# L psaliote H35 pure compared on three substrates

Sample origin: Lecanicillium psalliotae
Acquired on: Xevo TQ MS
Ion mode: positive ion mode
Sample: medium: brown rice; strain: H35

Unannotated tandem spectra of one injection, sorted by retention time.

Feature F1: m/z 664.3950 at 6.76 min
picco 664.3954 int. 379
picco 626.3785 int. 272
picco 426.2101 int. 30
picco 407.3267 int. 29
picco 407.3089 int. 32
picco 377.3218 int. 359
picco 353.2623 int. 101
picco 293.2273 int. 69
picco 271.0808 int. 177
picco 271.0661 int. 57
picco 270.0741 int. 1000
picco 254.1639 int. 27
picco 250.0705 int. 308
picco 239.0575 int. 29

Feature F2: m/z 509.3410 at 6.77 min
picco 491.3496 int. 171
picco 478.3576 int. 365
picco 477.3378 int. 174
picco 469.3352 int. 196
picco 468.3117 int. 240
picco 377.3224 int. 1000
picco 356.3543 int. 148
picco 310.1729 int. 263
picco 305.1743 int. 168
picco 283.1776 int. 230
picco 251.1849 int. 263
picco 188.0718 int. 388
picco 160.0789 int. 266
picco 89.0594 int. 445

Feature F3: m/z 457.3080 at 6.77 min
picco 426.3102 int. 327
picco 425.3059 int. 1000
picco 415.3822 int. 204
picco 415.3143 int. 155
picco 408.2995 int. 126
picco 407.2936 int. 283
picco 383.2957 int. 79
picco 355.2263 int. 143
picco 341.2126 int. 85
picco 302.1833 int. 78
picco 301.1792 int. 556
picco 283.1678 int. 299
picco 203.0696 int. 126
picco 187.0766 int. 124

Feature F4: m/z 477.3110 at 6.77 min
picco 446.3088 int. 266
picco 445.3089 int. 728
picco 436.3250 int. 447
picco 435.3239 int. 1000
picco 428.3061 int. 178
picco 402.3248 int. 345
picco 401.3207 int. 975
picco 359.2676 int. 256
picco 321.1877 int. 181
picco 320.1691 int. 277
picco 319.1723 int. 737
picco 309.2537 int. 166
picco 275.1780 int. 313
picco 183.1174 int. 144

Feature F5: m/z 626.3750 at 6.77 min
picco 626.3796 int. 1000
picco 586.3843 int. 71
picco 584.3767 int. 70
picco 379.3298 int. 138
picco 378.3222 int. 465
picco 377.3199 int. 907
picco 355.2795 int. 69
picco 313.2759 int. 70
picco 307.2370 int. 84
picco 293.2324 int. 184
picco 269.2312 int. 61
picco 251.1852 int. 77
picco 251.0686 int. 123
picco 250.0679 int. 885

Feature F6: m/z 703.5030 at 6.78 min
picco 703.4964 int. 343
picco 665.3995 int. 390
picco 664.3962 int. 1000
picco 271.0747 int. 83
picco 270.0737 int. 964

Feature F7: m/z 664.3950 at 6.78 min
picco 664.3923 int. 519
picco 626.3785 int. 115
picco 626.3495 int. 51
picco 576.3807 int. 28
picco 378.3239 int. 73
picco 377.3235 int. 182
picco 354.2674 int. 28
picco 353.2665 int. 34
picco 293.2274 int. 54
picco 289.0289 int. 41
picco 271.0766 int. 79
picco 270.0748 int. 1000
picco 251.1667 int. 59
picco 250.0695 int. 94

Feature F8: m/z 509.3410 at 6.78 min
picco 494.2608 int. 457
picco 479.3391 int. 1000
picco 468.3286 int. 246
picco 467.3248 int. 800
picco 458.2607 int. 250
picco 377.3436 int. 226
picco 377.3206 int. 694
picco 377.3044 int. 487
picco 349.2788 int. 250
picco 309.1924 int. 258
picco 286.1117 int. 229
picco 283.1741 int. 313
picco 133.0818 int. 572
picco 89.0574 int. 648

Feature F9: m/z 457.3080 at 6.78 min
picco 426.3171 int. 151
picco 426.2951 int. 234
picco 425.3086 int. 1000
picco 419.3477 int. 212
picco 415.3833 int. 918
picco 415.3358 int. 114
picco 415.3111 int. 258
picco 414.3738 int. 236
picco 408.2983 int. 153
picco 407.2946 int. 292
picco 355.2263 int. 224
picco 301.1803 int. 445
picco 283.1661 int. 184
picco 191.0679 int. 117

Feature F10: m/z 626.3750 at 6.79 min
picco 626.3819 int. 649
picco 473.3725 int. 48
picco 379.3285 int. 71
picco 378.3387 int. 97
picco 378.3176 int. 236
picco 377.3172 int. 897
picco 293.2206 int. 178
picco 279.2148 int. 53
picco 263.2373 int. 48
picco 253.1981 int. 48
picco 251.1755 int. 95
picco 251.0762 int. 175
picco 250.0688 int. 1000
picco 206.0432 int. 50

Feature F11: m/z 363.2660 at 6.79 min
picco 324.3302 int. 276
picco 322.1627 int. 259
picco 293.3123 int. 373
picco 281.1785 int. 216
picco 280.0608 int. 259
picco 279.2138 int. 324
picco 278.1952 int. 259
picco 242.1589 int. 497
picco 238.1691 int. 1000
picco 210.1310 int. 281
picco 199.1549 int. 254
picco 187.1095 int. 238
picco 185.1344 int. 400
picco 119.0797 int. 254

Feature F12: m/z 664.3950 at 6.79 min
picco 664.3985 int. 504
picco 626.3837 int. 389
picco 626.0490 int. 49
picco 409.2876 int. 79
picco 377.3273 int. 337
picco 377.3048 int. 82
picco 353.2685 int. 150
picco 335.2623 int. 51
picco 293.2271 int. 88
picco 289.0268 int. 116
picco 271.0791 int. 161
picco 270.0737 int. 1000
picco 251.1749 int. 61
picco 250.0697 int. 247
